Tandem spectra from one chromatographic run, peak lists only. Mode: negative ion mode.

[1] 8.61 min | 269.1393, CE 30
57.0343: 1.00

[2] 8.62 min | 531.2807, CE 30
116.1588: 0.44; 113.0609: 0.45; 87.0091: 0.62; 59.0141: 1.00; 57.9950: 0.45

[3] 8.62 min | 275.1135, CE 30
275.1162: 0.68; 143.0718: 0.56; 97.0661: 0.44; 59.0138: 1.00; 57.0349: 0.50

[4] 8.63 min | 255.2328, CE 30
255.2325: 1.00; 87.0091: 0.01

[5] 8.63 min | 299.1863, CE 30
299.1892: 0.83; 217.0040: 1.00; 87.0088: 0.55; 59.0139: 0.92; 57.0347: 0.30

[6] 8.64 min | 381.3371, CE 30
381.3405: 1.00; 217.0042: 0.30; 102.1346: 0.15; 88.0536: 0.19; 82.0286: 0.17
59.0138: 0.23

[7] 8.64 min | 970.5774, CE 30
967.6067: 0.22; 923.2952: 0.20; 757.9966: 0.24; 722.9974: 0.21; 720.3840: 0.21
691.5740: 0.21; 575.3141: 0.25; 470.9437: 0.20; 430.9529: 0.20; 424.0683: 0.21
306.2001: 0.22; 299.2345: 0.21; 234.7511: 0.21; 210.7633: 0.21; 184.8905: 0.21
176.1045: 0.24; 156.9176: 0.21; 142.1154: 0.20; 141.0174: 1.00; 115.1353: 0.20
108.0473: 0.20; 102.9638: 0.20

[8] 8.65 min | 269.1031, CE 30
68.9416: 1.00

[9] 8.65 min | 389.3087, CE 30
126.7004: 0.08; 95.1873: 0.06; 87.0085: 0.14; 85.4945: 0.07; 68.6135: 0.07
59.0138: 1.00; 55.8528: 0.06; 54.9268: 0.06

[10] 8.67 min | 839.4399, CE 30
765.5315: 0.27; 764.5230: 0.13; 757.5034: 0.10; 620.5139: 0.04; 302.1678: 0.05
301.1664: 1.00; 282.2519: 0.37; 281.2488: 0.85; 280.2374: 0.11; 279.2336: 0.30
278.2220: 0.13; 277.2177: 0.35; 276.2055: 0.31; 275.2017: 0.88; 267.2325: 0.07
253.2180: 0.06; 238.0538: 0.05; 231.2120: 0.04; 224.0707: 0.05; 172.0098: 0.04
168.0437: 0.10; 125.1417: 0.06

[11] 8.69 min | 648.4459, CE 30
158.9755: 0.46; 106.0232: 0.27; 105.9270: 0.29; 99.0090: 1.00

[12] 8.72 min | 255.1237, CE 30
255.1232: 1.00; 173.0439: 0.85

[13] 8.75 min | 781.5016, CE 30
781.4953: 0.62; 502.7399: 0.63; 338.1228: 0.67; 301.2187: 1.00; 269.2475: 0.76

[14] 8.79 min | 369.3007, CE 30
287.7684: 0.95; 235.9165: 0.92; 184.2343: 0.99; 137.8827: 1.00; 135.0127: 0.97
58.9771: 0.85

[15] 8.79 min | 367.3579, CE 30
283.2671: 0.88; 226.0062: 1.00; 128.0947: 0.75; 65.0612: 0.85

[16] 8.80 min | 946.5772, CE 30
681.2482: 0.07; 295.4176: 0.08; 190.3246: 0.09; 151.8337: 0.07; 141.0168: 1.00
136.7796: 0.07

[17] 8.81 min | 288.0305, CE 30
227.9722: 0.15; 203.9737: 0.09; 185.9637: 0.05; 59.0138: 1.00

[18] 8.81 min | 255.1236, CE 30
255.2599: 0.01; 255.2325: 1.00; 255.1968: 0.11; 255.1609: 0.02; 255.1238: 0.01

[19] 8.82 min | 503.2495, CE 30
113.9214: 0.28; 67.4701: 0.29; 59.7248: 0.34; 59.0138: 1.00; 57.0347: 0.29

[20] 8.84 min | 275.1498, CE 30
275.1526: 1.00; 221.0975: 0.26; 95.0500: 0.32; 77.9890: 0.29; 59.0139: 0.98

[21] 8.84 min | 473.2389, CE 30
118.9637: 0.20; 87.0084: 0.23; 59.0137: 1.00; 51.8997: 0.20

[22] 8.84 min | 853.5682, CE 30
813.3053: 0.11; 779.5316: 0.34; 521.5494: 0.11; 481.0862: 0.11; 303.2229: 0.53
302.2203: 1.00; 301.2165: 0.70; 269.2410: 0.22; 268.2374: 0.45; 267.2342: 0.32
258.2278: 0.16; 257.2272: 0.13; 96.0919: 0.10

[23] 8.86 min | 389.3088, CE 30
87.0089: 0.09; 79.9416: 0.05; 64.0282: 0.05; 59.0138: 1.00

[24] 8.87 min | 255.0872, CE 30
255.2598: 0.02; 255.2325: 1.00; 255.1969: 0.12; 255.1602: 0.02; 255.1229: 0.02

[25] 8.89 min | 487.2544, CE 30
459.1250: 0.27; 427.3712: 0.30; 390.7660: 0.27; 87.0091: 0.38; 59.0139: 1.00

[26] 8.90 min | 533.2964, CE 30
129.0571: 0.53; 119.9933: 0.53; 113.0616: 0.58; 59.0138: 1.00

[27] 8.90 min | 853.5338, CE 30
786.2561: 0.16; 779.5345: 0.53; 312.0999: 0.16; 303.2254: 0.59; 302.2198: 0.97
301.2166: 1.00; 269.2401: 0.42; 268.2371: 0.63; 267.2342: 0.69; 258.2319: 0.23
224.0703: 0.17; 157.8606: 0.18

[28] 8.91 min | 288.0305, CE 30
228.9804: 0.04; 227.9733: 0.15; 203.9728: 0.12; 185.9627: 0.05; 59.0138: 1.00

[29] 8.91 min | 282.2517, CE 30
282.2521: 1.00; 278.0432: 0.07; 175.5993: 0.06; 142.3785: 0.06; 126.1082: 0.07
122.6041: 0.07; 112.7267: 0.08; 92.2874: 0.07; 79.7272: 0.06; 79.1266: 0.07

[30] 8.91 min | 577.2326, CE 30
577.2337: 0.30; 562.2025: 0.21; 561.2029: 1.00; 494.1427: 0.13; 493.1405: 0.76
355.9627: 0.10; 240.2192: 0.11; 130.9666: 0.10; 113.0612: 0.18

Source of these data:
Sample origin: Caenorhabditis elegans
Mass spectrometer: Thermo Orbitrap ID-X Tribrid
Run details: method: negative mode lipidomics, C18; material: whole worms (day 1 adults); genotype: osm-8(dr170) mutant; medium: NGM plates with OP50, 51 mM NaCl; time: day 1 adult; sample source: C.Elegans tissue
Dataset: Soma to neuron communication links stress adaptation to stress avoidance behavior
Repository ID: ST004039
